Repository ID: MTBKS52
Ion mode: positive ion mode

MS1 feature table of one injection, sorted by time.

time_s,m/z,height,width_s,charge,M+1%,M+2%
896,117.961,1.2e1,6,-,-,-
896,648.633,3.6e1,4,-,-,-
896,586.523,2.8e1,4,-,-,-
896,595.586,2.5e1,5,-,-,-
896,544.466,2.4e1,4,-,-,-
896,102.503,8.1e0,6,-,-,-
897,656.602,3.1e1,8,-,-,-
897,165.987,2.3e1,4,-,-,-
897,603.555,1.9e1,5,-,-,-
897,507.472,1.5e1,5,-,-,-
897,506.457,4.1e1,5,-,-,-
897,480.445,4.0e1,16,-,-,-
897,646.609,3.0e1,7,-,-,-
897,628.558,2.1e1,8,-,-,-
898,564.545,4.4e1,5,-,-,-
898,548.498,3.7e1,9,-,-,-
898,652.637,2.2e1,4,-,-,-
898,101.500,1.9e1,5,-,-,-
898,533.471,1.8e1,4,-,-,-
898,645.594,1.6e1,4,-,-,-
898,529.514,8.1e0,4,-,-,-
898,115.962,3.6e1,8,-,-,-
898,468.441,3.5e1,3,-,-,-
898,662.645,2.5e1,3,-,-,-
898,617.565,1.7e1,4,-,-,-
898,525.513,1.6e1,5,-,-,-
898,507.472,1.5e1,5,-,-,-
899,182.960,5.3e1,9,-,-,-
899,604.566,3.9e1,6,-,-,-
899,624.628,2.9e1,10,-,-,-
899,494.792,1.2e1,4,-,-,-
899,442.439,1.2e1,3,-,-,-
899,302.973,9.1e0,3,-,-,-
899,594.577,4.3e1,15,-,-,-
899,142.986,2.8e1,9,-,-,-
899,413.252,1.6e1,4,-,-,-
899,559.477,1.5e1,3,-,-,-
899,670.627,1.4e1,3,-,-,-
899,668.583,1.2e1,3,-,-,-
900,606.574,4.0e1,3,-,-,-
900,596.601,3.7e1,6,-,-,-
900,602.544,3.3e1,4,-,-,-
900,605.574,2.7e1,4,-,-,-
900,619.587,2.2e1,6,-,-,-
900,530.461,2.1e1,4,-,-,-
900,143.064,2.1e1,6,-,-,-
900,589.542,1.5e1,3,-,-,-
900,421.328,9.1e0,6,-,-,-
900,482.459,4.4e1,25,-,-,-
900,582.579,3.0e1,4,-,-,-
900,509.477,2.5e1,7,-,-,-
900,470.459,2.1e1,8,-,-,-
900,663.647,1.8e1,6,-,-,-
900,569.577,1.6e1,5,-,-,-
900,704.661,1.6e1,4,-,-,-
901,548.509,4.4e1,11,-,-,-
901,574.517,3.9e1,6,-,-,-
901,660.622,2.7e1,9,-,-,-
901,553.542,2.6e1,5,-,-,-
901,704.677,1.5e1,5,-,-,-
901,125.969,1.1e1,3,-,-,-
901,546.492,3.8e1,15,-,-,-
901,504.433,2.7e1,5,-,-,-
901,101.960,1.2e1,8,-,-,-
902,223.983,4.2e1,10,-,-,-
902,610.604,3.7e1,8,-,-,-
902,516.443,1.4e1,3,-,-,-
902,550.521,5.7e1,9,-,-,-
902,484.476,2.9e1,14,-,-,-
902,638.637,2.5e1,4,-,-,-
902,586.519,2.4e1,3,-,-,-
902,577.523,2.4e1,7,-,-,-
902,686.648,2.1e1,3,-,-,-
902,490.431,1.9e1,6,-,-,-
902,597.595,1.7e1,2,-,-,-
902,103.957,1.7e1,6,-,-,-
902,615.557,1.4e1,6,-,-,-
902,485.493,1.1e1,5,-,-,-
903,505.249,4.2e1,5,-,-,-
903,650.647,2.9e1,8,-,-,-
903,456.436,2.0e1,8,-,-,-
903,274.883,9.1e0,5,-,-,-
903,566.548,5.3e1,10,-,-,-
903,534.484,5.1e1,4,-,-,-
903,526.517,3.7e1,11,-,-,-
903,532.474,3.6e1,12,-,-,-
903,313.268,3.4e1,4,-,-,-
903,518.456,3.1e1,12,-,-,-
904,508.476,6.3e1,10,1,42,-
904,614.549,2.3e1,6,-,-,-
904,649.625,2.0e1,8,-,-,-
904,117.957,1.6e1,7,-,-,-
904,691.678,1.3e1,5,-,-,-
904,293.875,1.0e1,5,-,-,-
904,564.527,5.1e1,7,-,-,-
904,580.572,4.2e1,5,-,-,-
904,596.594,3.4e1,4,-,-,-
904,537.509,3.3e1,3,-,-,-
904,607.580,2.6e1,5,-,-,-
904,656.588,2.4e1,2,-,-,-
